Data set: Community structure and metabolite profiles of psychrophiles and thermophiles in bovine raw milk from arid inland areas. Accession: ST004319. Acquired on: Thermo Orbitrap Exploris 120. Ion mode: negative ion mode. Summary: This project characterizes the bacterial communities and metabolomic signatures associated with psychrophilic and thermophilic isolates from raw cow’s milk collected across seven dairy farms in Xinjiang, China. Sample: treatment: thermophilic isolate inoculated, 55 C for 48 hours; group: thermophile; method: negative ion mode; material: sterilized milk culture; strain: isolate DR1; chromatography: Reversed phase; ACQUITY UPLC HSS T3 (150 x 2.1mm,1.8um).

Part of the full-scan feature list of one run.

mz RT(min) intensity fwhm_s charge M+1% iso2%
275.0318 4.71 3.6e4 2 - - -
179.9863 4.71 3.0e4 4 - - -
409.0972 4.71 2.6e4 3 - - -
326.9279 4.71 1.5e4 2 - - -
129.0562 4.71 1.2e5 85 - - -
269.1321 4.71 6.1e4 2 1 18 -
423.1348 4.71 4.8e4 3 1 32 -
391.1078 4.71 4.0e4 2 - - -
130.0514 4.71 1.8e4 10 - - -
329.1535 4.72 2.5e5 2 1 20 27
356.1724 4.72 1.7e5 2 1 19 -
209.0676 4.72 8.7e4 30 - - -
220.1467 4.72 7.0e4 2 - - -
361.1644 4.72 4.2e4 3 1 37 -
407.1573 4.72 4.0e4 3 - - -
257.0777 4.72 3.1e4 24 - - -
270.2082 4.72 3.0e4 2 - - -
116.9236 4.72 2.5e4 13 - - -
194.8973 4.72 2.5e4 4 - - -
587.3612 4.72 2.5e4 2 - - -
245.0445 4.72 2.4e4 20 - - -
115.0405 4.72 2.4e4 167 - - -
467.1428 4.72 1.5e4 2 - - -
221.1551 4.72 2.1e5 3 1 16 -
114.9345 4.72 1.4e5 20 - - -
411.1130 4.72 3.6e4 2 - - -
467.2302 4.72 2.1e4 3 - - -
194.8946 4.73 2.9e4 53 - - -
432.9765 4.73 2.2e4 14 - - -
213.0563 4.73 1.5e4 4 - - -
118.9273 4.74 8.8e4 22 - - -
285.0777 4.74 6.7e4 2 - - -
309.9929 4.74 1.1e5 24 - - -
705.3004 4.74 8.5e4 2 1 30 -
129.0198 4.74 3.4e4 115 - - -
501.1851 4.74 3.2e4 2 - - -
141.0198 4.74 1.6e4 5 - - -
250.0888 4.74 1.5e4 2 - - -
256.0735 4.75 1.5e5 29 - - -
429.9816 4.75 3.1e4 18 - - -
101.0248 4.76 9.8e4 2 - - -
295.1561 4.76 2.3e4 2 - - -
315.0220 4.77 4.7e4 50 1 21 -
310.9899 4.77 4.7e4 23 - - -
299.0995 4.77 2.1e4 5 - - -
267.0739 4.77 2.0e4 2 - - -
206.1557 4.77 1.8e4 3 - - -
122.0252 4.77 5.3e4 118 - - -
257.0702 4.78 1.1e5 31 - - -
238.0728 4.78 2.7e4 2 - - -
194.8973 4.78 2.4e4 5 - - -
587.1108 4.78 1.5e4 3 - - -
543.0160 4.78 1.5e4 3 - - -
277.1455 4.79 1.3e5 4 1 20 -
443.0897 4.79 4.1e4 2 - - -
307.1925 4.79 3.9e4 3 1 25 -
353.0004 4.79 2.4e4 20 - - -
383.0094 4.79 1.9e4 23 - - -
221.0322 4.79 1.8e4 2 - - -
377.0710 4.79 1.7e4 3 - - -
333.0237 4.79 3.5e4 18 - - -
337.1094 4.79 2.2e4 2 - - -
239.0681 4.80 1.0e5 3 1 15 -
123.9025 4.80 8.4e4 15 - - -
651.1235 4.80 6.0e4 2 1 22 -
226.9667 4.80 2.7e4 64 - - -
508.9562 4.80 1.8e4 4 - - -
430.9780 4.81 1.2e5 21 1 41 -
197.9036 4.81 2.8e4 29 - - -
545.0655 4.81 2.6e4 11 1 48 -
286.9770 4.81 2.2e4 2 - - -
208.9353 4.81 5.9e4 64 - - -
303.0045 4.82 2.6e4 16 - - -
306.9990 4.82 2.7e4 21 - - -
595.3737 4.82 1.5e4 3 - - -
425.1046 4.83 2.2e4 2 - - -
539.1468 4.83 8.6e4 3 1 31 22
385.1337 4.83 4.0e4 2 - - -
371.1147 4.83 3.7e4 3 - - -
643.0785 4.84 1.0e5 3 1 52 15
588.1384 4.84 7.5e4 3 1 48 -
561.1187 4.84 7.4e4 2 1 28 25
571.1478 4.84 3.9e4 2 1 31 -
356.0784 4.84 3.9e4 2 - - -
115.9211 4.84 3.7e4 15 - - -
210.9323 4.84 2.9e4 60 - - -
227.1659 4.84 1.6e4 20 - - -
176.8955 4.84 3.7e4 55 - - -
323.0485 4.84 1.9e4 5 - - -
101.0248 4.85 9.9e4 10 - - -
215.1660 4.85 3.2e4 3 - - -
130.0878 4.86 9.2e4 4 - - -
305.1769 4.86 3.5e4 4 - - -
271.0619 4.86 1.6e4 1 - - -
287.1228 4.86 3.1e4 2 - - -
126.0314 4.86 1.6e4 4 - - -
269.0465 4.87 6.2e4 3 1 23 -
905.4939 4.87 1.6e4 2 - - -
283.0690 4.87 1.6e5 2 1 11 10
117.0198 4.87 4.2e4 180 - - -
444.9759 4.87 3.4e4 3 - - -
263.1298 4.88 3.3e4 2 - - -
313.2395 4.88 8.0e4 6 1 20 -
270.8897 4.88 2.8e4 26 - - -
541.1630 4.88 2.2e4 2 - - -
392.2455 4.88 1.7e4 1 - - -
417.3234 4.89 1.7e4 2 - - -
341.1801 4.89 1.6e4 10 - - -
123.9025 4.89 9.6e4 5 - - -
194.9180 4.89 2.7e4 7 - - -
355.0503 4.89 1.6e4 2 - - -
287.2238 4.90 2.4e4 3 - - -
194.8971 4.90 1.8e4 2 - - -
128.0358 4.90 5.1e4 159 - - -
644.0814 4.90 2.7e4 3 - - -
177.0562 4.91 3.7e4 2 - - -
331.1056 4.91 2.7e4 1 - - -
474.9684 4.91 1.2e5 2 1 12 -
331.2502 4.91 8.3e4 2 1 21 -
202.0516 4.91 5.0e4 2 - - -
249.1504 4.91 3.7e4 2 - - -
392.0633 4.92 2.2e4 2 - - -
659.3566 4.92 1.8e4 2 - - -
651.1233 4.92 1.5e4 3 - - -
309.2082 4.92 1.3e5 4 - - -
213.0961 4.92 8.9e4 2 - - -
196.9107 4.92 6.1e4 51 - - -
715.1361 4.92 4.5e4 2 1 21 -
447.0039 4.92 2.5e4 3 - - -
791.3373 4.93 7.0e4 2 1 40 -
374.2560 4.93 3.2e4 3 - - -
398.9868 4.93 1.7e4 42 - - -
316.0185 4.93 2.0e5 2 1 10 19
299.0571 4.94 1.4e5 2 1 20 -
310.2116 4.94 2.5e4 4 - - -
340.7970 4.94 2.0e4 25 - - -
277.1455 4.94 6.4e4 2 1 19 -
413.1255 4.94 3.6e4 2 1 29 -
246.8873 4.94 3.3e4 58 - - -
271.0622 4.95 6.3e4 2 1 17 -
645.3413 4.95 1.8e4 2 - - -
476.1213 4.95 1.6e4 2 - - -
339.0409 4.95 3.1e4 2 - - -
392.2456 4.95 2.7e4 3 - - -
492.1715 4.95 2.0e4 2 - - -
545.1225 4.96 3.4e4 2 - - -
570.0995 4.96 1.6e4 2 - - -
123.9025 4.96 9.5e4 9 - - -
607.0288 4.96 3.5e4 2 - - -
593.1405 4.96 2.3e4 2 - - -
314.9399 4.97 2.2e5 2 1 15 98
318.9339 4.97 7.7e4 2 1 13 -
165.0563 4.97 3.6e4 4 - - -
230.9096 4.97 2.3e4 48 - - -
309.1847 4.97 2.1e4 2 - - -
623.2420 4.97 1.5e4 1 - - -
251.1660 4.98 2.8e4 4 - - -
238.0841 4.98 1.7e4 11 - - -
118.9273 4.98 7.6e4 4 - - -
297.1175 4.99 1.6e4 3 - - -
311.2239 5.00 1.6e5 5 1 21 -
267.1611 5.00 1.6e4 4 - - -
297.1634 5.00 2.7e4 2 - - -
297.2082 5.01 3.3e4 2 - - -
116.9344 5.01 2.2e4 21 - - -
371.2451 5.01 1.9e4 4 - - -
386.9234 5.01 4.2e4 3 - - -
390.9170 5.01 3.5e4 3 - - -
388.9204 5.02 6.6e4 2 - - -
152.0358 5.03 1.2e5 5 - - -
483.2074 5.03 7.8e4 3 1 31 -
779.1488 5.03 3.7e4 2 - - -
260.0938 5.03 3.4e4 3 - - -
354.8917 5.03 5.0e4 2 - - -
175.0503 5.03 1.7e4 28 - - -
335.2239 5.04 2.4e4 3 - - -
306.9084 5.04 2.1e4 2 - - -
101.9342 5.04 6.5e4 17 - - -
494.9713 5.04 2.8e4 2 - - -
291.1612 5.05 4.7e4 5 1 24 -
180.9898 5.05 2.0e4 6 - - -
118.9273 5.06 7.8e4 3 - - -
297.0527 5.06 3.1e4 2 - - -
161.0363 5.06 2.1e4 3 - - -
164.0722 5.06 1.7e4 20 - - -
322.0280 5.06 1.8e4 2 - - -
282.2084 5.07 2.3e5 2 1 18 -
382.1336 5.07 5.3e4 2 1 25 -
324.0241 5.07 1.6e4 4 - - -
319.1382 5.07 1.6e4 2 - - -
285.1175 5.08 2.2e5 2 1 16 6
249.1504 5.08 1.2e5 2 1 16 -
277.1454 5.08 1.9e5 3 1 17 -
263.1661 5.08 1.5e5 2 1 14 -
657.1531 5.08 3.3e4 2 - - -
319.1925 5.08 1.6e4 4 - - -
377.0714 5.08 1.5e4 2 - - -
609.1354 5.09 4.7e4 2 1 33 -
242.0466 5.09 1.6e4 2 - - -
300.9667 5.09 3.0e4 49 - - -
444.9799 5.09 1.6e4 13 - - -
101.9342 5.10 7.2e4 4 - - -
877.3747 5.10 5.5e4 2 1 50 -
260.8871 5.10 3.4e4 3 - - -
116.9236 5.10 2.2e4 8 - - -
258.8901 5.10 2.9e4 2 - - -
529.2803 5.10 1.7e4 2 - - -
194.9176 5.11 2.6e4 3 - - -
431.3391 5.11 2.5e4 2 - - -
118.9273 5.11 7.6e4 4 - - -
301.0000 5.11 3.4e4 69 - - -
347.9906 5.11 4.1e4 2 - - -
634.1126 5.11 1.7e4 3 - - -
571.1155 5.12 5.7e4 2 1 26 -
671.0419 5.12 3.4e4 3 1 36 -
241.1817 5.12 2.6e4 4 - - -
116.9243 5.12 2.5e4 7 - - -
376.8583 5.12 2.3e4 7 - - -
394.8688 5.12 2.1e4 29 - - -
194.8973 5.12 2.0e4 7 - - -
843.1607 5.12 3.0e4 2 - - -
478.9597 5.12 1.5e4 2 - - -
779.1485 5.13 1.7e4 3 - - -
138.9711 5.13 1.6e4 15 - - -
353.1805 5.13 1.5e4 3 - - -
333.2082 5.14 2.2e4 3 - - -
191.9470 5.14 1.5e4 11 - - -
483.0685 5.14 1.5e4 23 - - -
195.1396 5.15 1.6e5 3 1 14 -
317.1406 5.15 4.9e4 2 - - -
259.1672 5.15 4.4e4 2 - - -
168.1399 5.15 1.7e4 2 - - -
153.0198 5.16 4.2e4 64 - - -
208.0550 5.16 1.5e4 31 - - -
130.0878 5.17 1.0e5 13 - - -
238.8924 5.17 1.6e4 25 - - -
319.1099 5.17 2.9e4 2 - - -
604.3378 5.18 2.4e4 2 - - -
164.9278 5.18 2.3e4 56 - - -
116.9343 5.18 2.1e4 2 - - -
235.9542 5.18 1.8e4 7 - - -
180.0309 5.18 1.7e4 4 - - -
657.1533 5.18 1.5e4 4 - - -
124.9885 5.18 1.5e4 23 - - -
558.3322 5.18 2.8e4 2 - - -
212.0571 5.18 1.9e4 3 - - -
122.0000 5.18 1.8e4 13 - - -
215.8775 5.18 1.5e4 17 - - -
215.0335 5.18 1.5e4 35 - - -
721.1656 5.19 3.7e4 4 - - -
374.2558 5.19 2.7e4 3 - - -
211.0407 5.19 2.1e4 2 - - -
118.9273 5.19 9.0e4 2 - - -
460.2719 5.19 8.4e4 7 - - -
327.0920 5.19 7.2e4 2 - - -
283.1020 5.19 2.6e4 2 - - -
194.8973 5.20 1.8e4 3 - - -
197.0224 5.20 1.5e4 9 - - -
673.1480 5.20 5.4e4 3 1 26 -
544.9681 5.20 2.9e4 2 - - -
773.0729 5.20 2.8e4 2 - - -
127.8978 5.20 2.2e4 45 - - -
907.1747 5.21 3.0e4 2 - - -
213.0962 5.21 2.9e4 2 - - -
404.9812 5.21 1.5e4 5 - - -
267.0670 5.21 2.4e4 2 - - -
500.0574 5.21 2.2e4 2 - - -
116.9344 5.21 2.2e4 7 - - -
236.9799 5.21 1.9e4 5 - - -
461.2753 5.22 3.0e4 7 - - -
341.2341 5.23 1.0e5 3 1 28 -
307.1924 5.23 3.3e4 4 - - -
554.9991 5.23 2.8e4 19 - - -
843.1604 5.23 2.4e4 3 - - -
533.0066 5.23 2.8e4 16 - - -
687.3873 5.23 2.3e4 2 - - -
419.0518 5.24 3.2e4 17 - - -
421.1466 5.24 3.2e4 2 - - -
118.9332 5.24 3.0e4 40 - - -
321.2210 5.25 1.1e5 2 1 22 -
118.9272 5.25 7.6e4 2 - - -
427.0337 5.25 2.5e4 3 - - -
307.1594 5.25 9.0e4 2 1 16 -
377.0740 5.25 2.6e4 2 - - -
242.9441 5.25 1.8e4 4 - - -
411.1491 5.26 4.2e4 3 1 34 -
154.9991 5.26 1.7e4 20 - - -
698.1242 5.26 1.7e4 2 - - -
313.2395 5.26 9.1e4 8 1 21 -
735.0542 5.26 3.2e4 2 - - -
143.0507 5.26 2.0e4 2 - - -
673.3717 5.26 1.9e4 2 1 65 -
405.2315 5.26 1.6e4 6 - - -
635.1280 5.27 4.6e4 2 - - -
324.1648 5.27 3.6e4 2 - - -
963.4112 5.27 3.4e4 2 - - -
130.0878 5.27 1.1e5 6 - - -
229.1816 5.27 3.0e4 2 - - -
271.1208 5.27 1.6e4 7 - - -
118.9272 5.28 8.5e4 3 - - -
572.3474 5.28 7.5e4 2 1 37 -
309.2081 5.28 5.4e4 8 - - -
357.1020 5.28 4.0e4 2 - - -
257.1767 5.28 3.9e4 2 - - -
608.3246 5.28 3.6e4 3 - - -
615.1897 5.28 3.2e4 2 - - -
618.3525 5.28 2.7e4 2 - - -
185.1916 5.28 2.1e4 2 - - -
635.3435 5.28 2.0e4 2 - - -
165.0563 5.28 1.5e4 10 - - -
653.1639 5.28 1.5e4 6 - - -
387.9706 5.28 1.5e4 4 - - -
387.2875 5.28 8.4e4 2 1 20 -
690.2839 5.28 5.5e4 2 1 54 -
256.0728 5.28 2.2e4 6 - - -
768.2608 5.28 1.7e4 1 - - -
785.1785 5.29 4.3e4 3 1 28 -
971.1851 5.29 2.3e4 2 - - -
541.0763 5.29 1.5e4 7 - - -
116.9237 5.29 2.3e4 7 - - -
540.0779 5.29 2.0e4 8 - - -
146.9235 5.29 1.7e4 5 - - -
522.0677 5.29 1.5e4 6 - - -
215.0520 5.30 2.0e4 3 - - -
404.9813 5.30 1.5e4 4 - - -
737.1607 5.30 6.6e4 2 1 25 -
837.0854 5.30 3.3e4 1 - - -
450.9125 5.30 1.5e4 2 - - -
315.0587 5.31 2.9e4 7 - - -
353.0322 5.32 3.0e4 3 - - -
378.0543 5.32 2.5e4 1 - - -
297.0482 5.32 1.4e5 3 - - -
111.0204 5.32 7.0e4 133 - - -
351.0350 5.32 6.6e4 3 - - -
907.1734 5.32 2.3e4 3 - - -
199.8516 5.33 4.2e4 36 - - -
298.0479 5.33 3.7e4 3 - - -
355.1882 5.33 3.3e4 2 - - -
553.2022 5.33 2.6e4 2 - - -
235.1221 5.33 2.2e4 2 - - -
299.0450 5.33 1.9e4 7 - - -
325.2395 5.33 1.7e4 4 - - -
365.0741 5.33 1.7e5 2 1 26 -
101.9342 5.33 1.3e5 15 - - -
217.8546 5.33 9.1e4 57 - - -
397.0790 5.33 5.7e4 2 - - -
273.9728 5.33 5.4e4 55 - - -
214.8600 5.33 5.4e4 11 - - -
405.0664 5.33 3.4e4 2 - - -
159.0304 5.33 3.3e4 2 - - -
396.1098 5.33 3.1e4 2 - - -
703.2194 5.33 2.6e4 2 - - -
617.1111 5.33 2.1e4 2 - - -
607.2664 5.33 2.1e4 1 - - -
114.0201 5.33 2.0e4 18 - - -
349.1921 5.33 1.9e4 1 - - -
277.1817 5.34 1.9e5 3 1 19 -
625.2414 5.34 1.5e5 2 1 55 29
745.2668 5.34 9.8e4 2 1 46 42
727.2559 5.34 6.2e4 2 - - -
333.1363 5.34 4.6e4 2 - - -
558.3487 5.34 3.7e4 2 - - -
323.1076 5.34 3.6e4 2 - - -
395.1067 5.34 3.4e4 2 - - -
379.1292 5.34 2.9e4 2 - - -
805.2328 5.34 2.3e4 1 - - -
171.9813 5.34 1.9e4 3 - - -
328.1695 5.34 8.7e4 3 1 17 40
315.8949 5.34 7.1e4 56 - - -
685.2084 5.34 4.0e4 2 - - -
350.1263 5.34 3.5e4 3 - - -
314.8966 5.34 2.8e4 15 - - -
179.9895 5.34 2.7e4 10 - - -
623.0436 5.34 1.7e4 5 - - -
531.1195 5.34 1.7e4 3 - - -
147.0304 5.34 1.5e4 3 - - -
294.8321 5.34 2.3e5 43 1 27 13
477.0209 5.34 1.0e5 32 1 44 -
477.1624 5.34 2.8e4 3 - - -
407.2482 5.34 2.7e4 11 - - -
474.0399 5.34 2.6e4 8 - - -
271.1207 5.34 2.4e4 9 - - -
287.2237 5.34 1.8e4 5 - - -
276.0503 5.34 1.8e4 2 - - -
672.4717 5.34 1.7e4 6 - - -
139.0041 5.34 1.6e4 28 - - -
118.9273 5.35 8.2e4 4 - - -
223.0291 5.35 4.9e4 3 - - -
124.0408 5.35 4.6e4 16 - - -
219.1235 5.35 4.3e4 1 - - -
294.9833 5.35 3.5e4 3 - - -
175.1165 5.35 3.3e4 2 - - -
292.8376 5.35 2.8e4 34 - - -
230.9869 5.35 2.3e4 4 - - -
309.1541 5.35 1.8e4 9 - - -
166.9991 5.35 1.8e4 21 - - -
673.1475 5.35 1.7e4 2 - - -
195.9005 5.35 1.6e4 9 - - -
275.0421 5.35 1.0e5 3 - - -
459.0099 5.35 8.4e4 33 - - -
